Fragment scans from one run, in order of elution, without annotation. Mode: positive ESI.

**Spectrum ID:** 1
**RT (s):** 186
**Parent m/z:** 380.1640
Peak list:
Masse 324.102, Int. 11
Masse 306.091, Int. 9
Masse 279.082, Int. 3
Masse 204.046, Int. 21
Masse 203.062, Int. 100
Masse 203.031, Int. 7
Masse 178.047, Int. 10
Masse 177.047, Int. 61
Masse 171.086, Int. 9
Masse 170.082, Int. 28
Masse 150.034, Int. 9

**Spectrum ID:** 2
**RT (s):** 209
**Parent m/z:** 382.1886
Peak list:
Masse 382.188, Int. 100
Masse 379.680, Int. 11
Masse 357.677, Int. 6
Masse 347.164, Int. 7
Masse 277.094, Int. 9
Masse 251.078, Int. 6
Masse 207.051, Int. 9
Masse 183.075, Int. 7
Masse 172.093, Int. 7

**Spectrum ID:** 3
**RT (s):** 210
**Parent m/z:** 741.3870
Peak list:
Masse 741.387, Int. 100
Masse 741.238, Int. 1

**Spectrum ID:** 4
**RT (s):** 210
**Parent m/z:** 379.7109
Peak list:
Masse 375.191, Int. 76
Masse 277.095, Int. 100
Masse 251.079, Int. 85
Masse 207.051, Int. 91

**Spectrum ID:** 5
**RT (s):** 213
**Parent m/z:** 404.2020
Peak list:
Masse 404.202, Int. 100
Masse 402.196, Int. 4
Masse 401.695, Int. 22
Masse 401.193, Int. 9
Masse 393.213, Int. 3
Masse 391.191, Int. 6
Masse 379.679, Int. 3
Masse 379.173, Int. 3
Masse 375.198, Int. 4
Masse 349.183, Int. 3
Masse 347.165, Int. 3
Masse 331.173, Int. 3
Masse 305.155, Int. 4
Masse 303.140, Int. 4
Masse 260.105, Int. 3
Masse 251.081, Int. 8
Masse 207.053, Int. 5
Masse 196.088, Int. 3
Masse 180.105, Int. 3
Masse 145.015, Int. 5
Masse 99.044, Int. 4
Masse 89.058, Int. 3

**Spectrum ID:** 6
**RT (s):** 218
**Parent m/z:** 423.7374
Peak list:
Masse 391.192, Int. 100
Masse 110.072, Int. 56

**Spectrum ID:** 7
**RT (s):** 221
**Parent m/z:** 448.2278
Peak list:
Masse 448.228, Int. 100
Masse 446.228, Int. 3
Masse 445.722, Int. 10
Masse 445.219, Int. 18
Masse 437.239, Int. 2
Masse 435.220, Int. 2
Masse 423.714, Int. 2
Masse 393.209, Int. 2
Masse 391.189, Int. 2
Masse 349.186, Int. 2
Masse 305.153, Int. 2
Masse 303.146, Int. 2
Masse 277.097, Int. 3
Masse 233.073, Int. 2
Masse 207.050, Int. 2
Masse 204.078, Int. 2
Masse 180.107, Int. 2

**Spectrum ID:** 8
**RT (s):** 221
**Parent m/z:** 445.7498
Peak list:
Masse 435.218, Int. 65
Masse 419.221, Int. 69
Masse 393.206, Int. 71
Masse 349.193, Int. 56
Masse 236.036, Int. 100
Masse 207.051, Int. 69
Masse 205.069, Int. 58
Masse 165.009, Int. 74
Masse 111.047, Int. 55
Masse 99.044, Int. 65

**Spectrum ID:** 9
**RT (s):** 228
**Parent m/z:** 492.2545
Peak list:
Masse 492.253, Int. 100
Masse 489.743, Int. 9
Masse 489.244, Int. 10
Masse 479.248, Int. 4
Masse 437.233, Int. 5
Masse 133.088, Int. 6

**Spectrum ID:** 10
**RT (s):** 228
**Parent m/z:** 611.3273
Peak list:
Masse 611.324, Int. 100
Masse 609.813, Int. 2
Masse 609.383, Int. 1
Masse 609.320, Int. 9
Masse 608.820, Int. 19
Masse 608.316, Int. 27
Masse 586.808, Int. 2
Masse 586.308, Int. 1
Masse 525.282, Int. 2
Masse 481.250, Int. 1
Masse 438.240, Int. 1
Masse 437.231, Int. 2
Masse 393.210, Int. 3
Masse 349.181, Int. 2
Masse 344.174, Int. 1
Masse 327.201, Int. 1
Masse 305.159, Int. 2
Masse 261.127, Int. 1
Masse 251.079, Int. 1
Masse 243.124, Int. 1
Masse 217.104, Int. 2
Masse 205.088, Int. 1
Masse 201.123, Int. 1
Masse 177.104, Int. 1
Masse 136.076, Int. 1
Masse 133.084, Int. 3
Masse 111.043, Int. 1
Masse 89.059, Int. 2

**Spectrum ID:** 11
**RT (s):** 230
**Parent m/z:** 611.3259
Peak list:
Masse 611.324, Int. 100
Masse 609.316, Int. 6
Masse 608.817, Int. 18
Masse 608.314, Int. 27
Masse 586.301, Int. 4
Masse 481.269, Int. 2
Masse 437.230, Int. 3
Masse 393.212, Int. 3
Masse 344.170, Int. 3
Masse 331.169, Int. 4
Masse 305.154, Int. 3
Masse 287.144, Int. 3
Masse 243.121, Int. 6
Masse 239.155, Int. 3
Masse 199.096, Int. 6
Masse 195.121, Int. 4
Masse 177.111, Int. 12
Masse 175.093, Int. 2
Masse 155.068, Int. 7
Masse 137.060, Int. 3
Masse 134.089, Int. 3
Masse 133.085, Int. 31
Masse 111.043, Int. 3
Masse 89.059, Int. 22
Masse 87.046, Int. 6

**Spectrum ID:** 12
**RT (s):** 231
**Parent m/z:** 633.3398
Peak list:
Masse 633.338, Int. 100
Masse 631.834, Int. 3
Masse 631.329, Int. 8
Masse 630.834, Int. 18
Masse 630.330, Int. 29
Masse 609.306, Int. 1
Masse 608.818, Int. 2
Masse 569.318, Int. 1
Masse 565.288, Int. 1
Masse 482.264, Int. 1
Masse 481.259, Int. 2
Masse 438.250, Int. 1
Masse 437.232, Int. 3
Masse 419.229, Int. 1
Masse 393.206, Int. 2
Masse 386.206, Int. 1
Masse 375.204, Int. 1
Masse 349.182, Int. 3
Masse 343.159, Int. 2
Masse 305.153, Int. 1
Masse 287.148, Int. 2
Masse 261.127, Int. 1
Masse 243.121, Int. 1
Masse 239.146, Int. 1
Masse 217.103, Int. 1
Masse 199.093, Int. 1
Masse 197.123, Int. 1
Masse 177.109, Int. 2
Masse 155.068, Int. 2
Masse 137.059, Int. 1
Masse 133.084, Int. 6
Masse 111.045, Int. 2
Masse 99.042, Int. 1
Masse 89.059, Int. 6

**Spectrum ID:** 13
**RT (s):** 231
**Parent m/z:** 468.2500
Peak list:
Masse 468.248, Int. 8
Masse 346.182, Int. 3
Masse 345.177, Int. 23
Masse 344.172, Int. 100
Masse 343.164, Int. 17
Masse 286.161, Int. 3
Masse 285.157, Int. 16
Masse 283.147, Int. 2
Masse 271.145, Int. 4
Masse 225.137, Int. 2

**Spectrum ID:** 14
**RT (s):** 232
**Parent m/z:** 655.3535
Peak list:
Masse 655.351, Int. 100
Masse 653.842, Int. 3
Masse 653.345, Int. 9
Masse 652.844, Int. 17
Masse 652.343, Int. 26
Masse 630.828, Int. 1
Masse 630.331, Int. 2
Masse 569.319, Int. 1
Masse 565.282, Int. 1
Masse 547.269, Int. 1
Masse 526.303, Int. 1
Masse 525.288, Int. 1
Masse 482.271, Int. 1
Masse 481.259, Int. 3
Masse 438.240, Int. 1
Masse 437.234, Int. 3
Masse 394.214, Int. 1
Masse 393.209, Int. 3
Masse 349.182, Int. 2
Masse 331.180, Int. 1
Masse 305.156, Int. 1
Masse 287.145, Int. 1
Masse 261.129, Int. 1
Masse 251.083, Int. 1
Masse 217.104, Int. 1
Masse 199.100, Int. 1
Masse 177.112, Int. 1
Masse 175.093, Int. 1
Masse 155.072, Int. 1
Masse 137.059, Int. 1
Masse 133.084, Int. 4
Masse 131.069, Int. 1
Masse 111.043, Int. 1
Masse 89.060, Int. 2
Masse 81.033, Int. 1

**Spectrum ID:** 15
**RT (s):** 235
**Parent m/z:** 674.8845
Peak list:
Masse 653.337, Int. 8
Masse 652.335, Int. 17
Masse 569.321, Int. 13
Masse 547.279, Int. 12
Masse 525.285, Int. 23
Masse 507.275, Int. 8
Masse 481.264, Int. 50
Masse 463.251, Int. 10
Masse 438.245, Int. 8
Masse 437.235, Int. 50
Masse 430.198, Int. 19
Masse 419.228, Int. 15
Masse 393.208, Int. 28
Masse 375.194, Int. 9
Masse 355.170, Int. 12
Masse 349.183, Int. 22
Masse 331.179, Int. 12
Masse 305.157, Int. 25
Masse 287.149, Int. 15
Masse 261.129, Int. 12
Masse 239.150, Int. 8
Masse 229.155, Int. 15
Masse 226.117, Int. 13
Masse 221.137, Int. 11
Masse 217.103, Int. 9
Masse 177.112, Int. 39
Masse 175.095, Int. 8
Masse 173.084, Int. 8
Masse 155.069, Int. 13
Masse 144.075, Int. 8
Masse 137.059, Int. 12
Masse 133.085, Int. 100
Masse 120.078, Int. 7
Masse 111.042, Int. 19
Masse 89.059, Int. 35

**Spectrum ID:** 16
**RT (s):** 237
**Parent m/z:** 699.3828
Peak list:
Masse 699.378, Int. 100
Masse 697.870, Int. 4
Masse 697.372, Int. 10
Masse 696.871, Int. 19
Masse 696.368, Int. 25
Masse 613.341, Int. 1
Masse 569.315, Int. 1
Masse 525.287, Int. 2
Masse 507.274, Int. 1
Masse 482.266, Int. 1
Masse 481.263, Int. 2
Masse 463.254, Int. 1
Masse 438.239, Int. 1
Masse 437.235, Int. 3
Masse 419.230, Int. 1
Masse 393.208, Int. 2
Masse 375.200, Int. 1
Masse 371.229, Int. 1
Masse 349.181, Int. 2
Masse 331.175, Int. 1
Masse 305.157, Int. 2
Masse 287.146, Int. 2
Masse 283.175, Int. 1
Masse 261.130, Int. 2
Masse 243.121, Int. 1
Masse 239.145, Int. 1
Masse 217.103, Int. 1
Masse 177.112, Int. 3
Masse 155.069, Int. 1
Masse 137.059, Int. 1
Masse 133.085, Int. 10
Masse 131.069, Int. 1
Masse 113.061, Int. 1
Masse 111.042, Int. 1
Masse 89.059, Int. 5
Masse 87.044, Int. 1

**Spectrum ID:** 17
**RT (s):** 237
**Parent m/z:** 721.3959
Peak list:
Masse 721.391, Int. 100
Masse 719.885, Int. 3
Masse 719.385, Int. 11
Masse 718.883, Int. 19
Masse 718.381, Int. 24
Masse 696.364, Int. 1
Masse 613.343, Int. 1
Masse 591.294, Int. 1
Masse 569.310, Int. 1
Masse 525.284, Int. 2
Masse 482.266, Int. 1
Masse 481.262, Int. 3
Masse 463.255, Int. 1
Masse 438.239, Int. 1
Masse 437.239, Int. 2
Masse 419.223, Int. 1
Masse 394.217, Int. 1
Masse 393.208, Int. 2
Masse 375.201, Int. 1
Masse 371.229, Int. 1
Masse 349.180, Int. 3
Masse 331.178, Int. 1
Masse 309.162, Int. 1
Masse 305.157, Int. 2
Masse 287.143, Int. 1
Masse 261.130, Int. 1
Masse 243.122, Int. 1
Masse 178.115, Int. 1
Masse 177.110, Int. 2
Masse 173.076, Int. 1
Masse 166.090, Int. 1
Masse 144.076, Int. 1
Masse 134.086, Int. 1
Masse 133.084, Int. 5
Masse 89.058, Int. 3
Masse 87.042, Int. 1

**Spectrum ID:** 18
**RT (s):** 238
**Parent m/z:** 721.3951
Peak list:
Masse 721.390, Int. 100
Masse 719.887, Int. 4
Masse 719.386, Int. 8
Masse 718.884, Int. 17
Masse 718.381, Int. 23
Masse 697.375, Int. 1
Masse 696.366, Int. 1
Masse 613.348, Int. 1
Masse 569.314, Int. 2
Masse 525.287, Int. 3
Masse 482.265, Int. 1
Masse 481.260, Int. 3
Masse 473.212, Int. 1
Masse 472.204, Int. 3
Masse 438.233, Int. 1
Masse 437.236, Int. 5
Masse 419.229, Int. 1
Masse 393.207, Int. 2
Masse 375.202, Int. 1
Masse 349.183, Int. 2
Masse 331.177, Int. 1
Masse 305.157, Int. 1
Masse 287.145, Int. 1
Masse 243.122, Int. 1
Masse 239.148, Int. 1
Masse 221.140, Int. 1
Masse 217.102, Int. 1
Masse 177.112, Int. 3
Masse 166.088, Int. 1
Masse 155.070, Int. 1
Masse 137.058, Int. 2
Masse 134.088, Int. 1
Masse 133.085, Int. 8
Masse 95.050, Int. 1
Masse 89.059, Int. 4
Masse 87.043, Int. 1

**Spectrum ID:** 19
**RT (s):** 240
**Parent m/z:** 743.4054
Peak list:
Masse 743.404, Int. 100
Masse 741.902, Int. 3
Masse 741.401, Int. 8
Masse 740.897, Int. 19
Masse 740.396, Int. 24
Masse 732.912, Int. 1
Masse 718.383, Int. 1
Masse 613.339, Int. 2
Masse 569.314, Int. 3
Masse 526.283, Int. 1
Masse 525.290, Int. 3
Masse 507.285, Int. 1
Masse 482.263, Int. 1
Masse 481.261, Int. 3
Masse 438.233, Int. 1
Masse 437.237, Int. 4
Masse 419.230, Int. 1
Masse 393.213, Int. 2
Masse 375.201, Int. 1
Masse 349.185, Int. 3
Masse 331.176, Int. 1
Masse 305.154, Int. 1
Masse 287.149, Int. 1
Masse 261.129, Int. 1
Masse 221.134, Int. 1
Masse 217.105, Int. 1
Masse 199.099, Int. 1
Masse 177.112, Int. 4
Masse 155.065, Int. 1
Masse 144.077, Int. 1
Masse 137.059, Int. 1
Masse 133.084, Int. 6
Masse 131.067, Int. 1
Masse 111.044, Int. 1
Masse 89.059, Int. 3
Masse 87.044, Int. 1

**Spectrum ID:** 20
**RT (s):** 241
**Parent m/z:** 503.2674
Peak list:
Masse 503.266, Int. 99
Masse 501.595, Int. 94
Masse 501.260, Int. 100
Masse 481.263, Int. 37
Masse 437.236, Int. 31
Masse 393.212, Int. 35
Masse 315.145, Int. 17
Masse 305.158, Int. 16
Masse 277.093, Int. 39
Masse 261.129, Int. 15
Masse 251.082, Int. 17
Masse 233.066, Int. 19
Masse 207.052, Int. 13
Masse 194.083, Int. 14
Masse 133.084, Int. 35
Masse 89.060, Int. 20

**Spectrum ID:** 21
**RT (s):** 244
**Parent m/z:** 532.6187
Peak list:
Masse 532.615, Int. 100
Masse 530.946, Int. 73
Masse 530.610, Int. 88
Masse 526.294, Int. 8
Masse 525.289, Int. 28
Masse 521.255, Int. 4
Masse 482.266, Int. 5
Masse 481.261, Int. 21
Masse 453.203, Int. 4
Masse 438.239, Int. 6
Masse 437.233, Int. 20
Masse 393.210, Int. 18
Masse 349.178, Int. 9
Masse 321.121, Int. 5
Masse 305.156, Int. 7
Masse 277.092, Int. 9
Masse 261.128, Int. 8
Masse 251.080, Int. 7
Masse 233.067, Int. 9
Masse 207.058, Int. 5
Masse 199.097, Int. 4
Masse 133.084, Int. 10
Masse 111.042, Int. 6
Masse 89.058, Int. 10

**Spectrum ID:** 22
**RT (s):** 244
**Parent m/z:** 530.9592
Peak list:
Masse 526.296, Int. 28
Masse 525.291, Int. 95
Masse 482.263, Int. 24
Masse 481.263, Int. 100
Masse 479.243, Int. 18
Masse 437.233, Int. 77
Masse 393.212, Int. 55
Masse 349.181, Int. 45
Masse 305.153, Int. 42
Masse 301.151, Int. 20
Masse 277.092, Int. 26
Masse 261.130, Int. 22
Masse 233.069, Int. 18
Masse 177.114, Int. 25
Masse 166.087, Int. 28
Masse 155.070, Int. 31
Masse 144.076, Int. 22
Masse 133.085, Int. 82
Masse 111.041, Int. 41
Masse 89.060, Int. 60

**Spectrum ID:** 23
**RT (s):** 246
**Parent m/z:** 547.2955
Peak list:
Masse 547.290, Int. 100
Masse 545.622, Int. 61
Masse 545.287, Int. 79
Masse 530.608, Int. 5
Masse 526.294, Int. 7
Masse 525.285, Int. 21
Masse 521.264, Int. 5
Masse 482.268, Int. 13
Masse 481.262, Int. 31
Masse 437.231, Int. 15
Masse 393.205, Int. 15
Masse 349.183, Int. 16
Masse 345.124, Int. 5
Masse 305.155, Int. 9
Masse 301.148, Int. 5
Masse 277.091, Int. 6
Masse 261.130, Int. 11
Masse 251.081, Int. 5
Masse 217.099, Int. 7
Masse 177.110, Int. 8
Masse 159.091, Int. 6
Masse 133.084, Int. 23
Masse 89.061, Int. 12

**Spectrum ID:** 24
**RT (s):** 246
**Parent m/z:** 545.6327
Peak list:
Masse 543.321, Int. 12
Masse 530.616, Int. 12
Masse 526.299, Int. 20
Masse 525.289, Int. 86
Masse 482.261, Int. 13
Masse 481.262, Int. 100
Masse 437.233, Int. 65
Masse 393.213, Int. 59
Masse 365.148, Int. 14
Masse 349.186, Int. 38
Masse 345.125, Int. 16
Masse 321.126, Int. 22
Masse 305.156, Int. 27
Masse 277.091, Int. 12
Masse 261.127, Int. 16
Masse 251.076, Int. 16
Masse 217.104, Int. 22
Masse 205.089, Int. 15
Masse 196.084, Int. 15
Masse 180.101, Int. 15
Masse 177.111, Int. 39
Masse 159.092, Int. 14
Masse 137.059, Int. 13
Masse 133.084, Int. 38
Masse 89.060, Int. 40

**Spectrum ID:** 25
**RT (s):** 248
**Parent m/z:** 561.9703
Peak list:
Masse 561.968, Int. 100
Masse 560.393, Int. 10
Masse 560.295, Int. 61
Masse 559.961, Int. 74
Masse 551.296, Int. 6
Masse 549.288, Int. 7
Masse 526.289, Int. 10
Masse 525.287, Int. 32
Masse 482.267, Int. 6
Masse 481.262, Int. 27
Masse 438.237, Int. 9
Masse 437.237, Int. 25
Masse 409.176, Int. 9
Masse 393.205, Int. 17
Masse 349.184, Int. 9
Masse 343.164, Int. 6
Masse 305.156, Int. 14
Masse 277.094, Int. 8
Masse 261.129, Int. 5
Masse 251.079, Int. 6
Masse 217.104, Int. 12
Masse 180.100, Int. 6
Masse 166.086, Int. 8
Masse 159.091, Int. 5
Masse 147.034, Int. 5
Masse 133.083, Int. 23
Masse 89.059, Int. 17
Masse 87.045, Int. 6

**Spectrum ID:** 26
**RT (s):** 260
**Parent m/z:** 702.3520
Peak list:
Masse 702.349, Int. 100
Masse 699.881, Int. 3
Masse 644.017, Int. 6
Masse 622.027, Int. 3
Masse 580.276, Int. 5
Masse 579.276, Int. 12
Masse 578.273, Int. 35
Masse 577.259, Int. 4
Masse 506.246, Int. 6
Masse 505.241, Int. 7
Masse 456.205, Int. 10
Masse 455.202, Int. 42
Masse 454.197, Int. 91
Masse 453.200, Int. 4
Masse 438.170, Int. 12
Masse 437.170, Int. 37
Masse 412.192, Int. 6
Masse 391.183, Int. 4
Masse 381.182, Int. 3
Masse 343.169, Int. 4
Masse 180.101, Int. 5
Masse 166.081, Int. 4
Masse 156.077, Int. 4
Masse 133.084, Int. 3

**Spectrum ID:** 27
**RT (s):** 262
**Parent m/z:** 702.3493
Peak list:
Masse 702.350, Int. 95
Masse 700.217, Int. 6
Masse 644.012, Int. 9
Masse 581.281, Int. 6
Masse 580.299, Int. 7
Masse 579.274, Int. 14
Masse 578.274, Int. 42
Masse 577.273, Int. 8
Masse 505.245, Int. 10
Masse 456.200, Int. 9
Masse 455.204, Int. 50
Masse 454.197, Int. 100
Masse 438.173, Int. 10
Masse 437.173, Int. 25
Masse 393.209, Int. 5
Masse 343.165, Int. 7
Masse 277.115, Int. 6
Masse 180.100, Int. 14

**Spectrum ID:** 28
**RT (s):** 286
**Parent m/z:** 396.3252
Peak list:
Masse 396.326, Int. 100
Masse 166.158, Int. 1

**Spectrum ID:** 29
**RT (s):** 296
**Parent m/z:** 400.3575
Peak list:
Masse 400.358, Int. 100
Masse 398.342, Int. 24
Masse 398.076, Int. 1
Masse 378.076, Int. 1
Masse 98.095, Int. 1

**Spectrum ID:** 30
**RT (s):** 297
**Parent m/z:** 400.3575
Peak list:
Masse 400.358, Int. 100
Masse 398.342, Int. 25
Masse 398.078, Int. 6
Masse 379.074, Int. 1
Masse 378.073, Int. 4
Masse 328.057, Int. 1
Masse 319.106, Int. 1
Masse 318.097, Int. 1
Masse 318.058, Int. 1
Masse 317.088, Int. 1
Masse 289.095, Int. 1
Masse 269.087, Int. 1
Masse 133.971, Int. 1
Masse 98.096, Int. 1

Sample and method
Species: Homo sapiens
Mass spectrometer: impact
This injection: clinical group: ulcerative colitis; material: feces; treatment: surgery (ileocolonic resection or colectomy)
Dataset: SEED Grants - IBD Fecal
Repository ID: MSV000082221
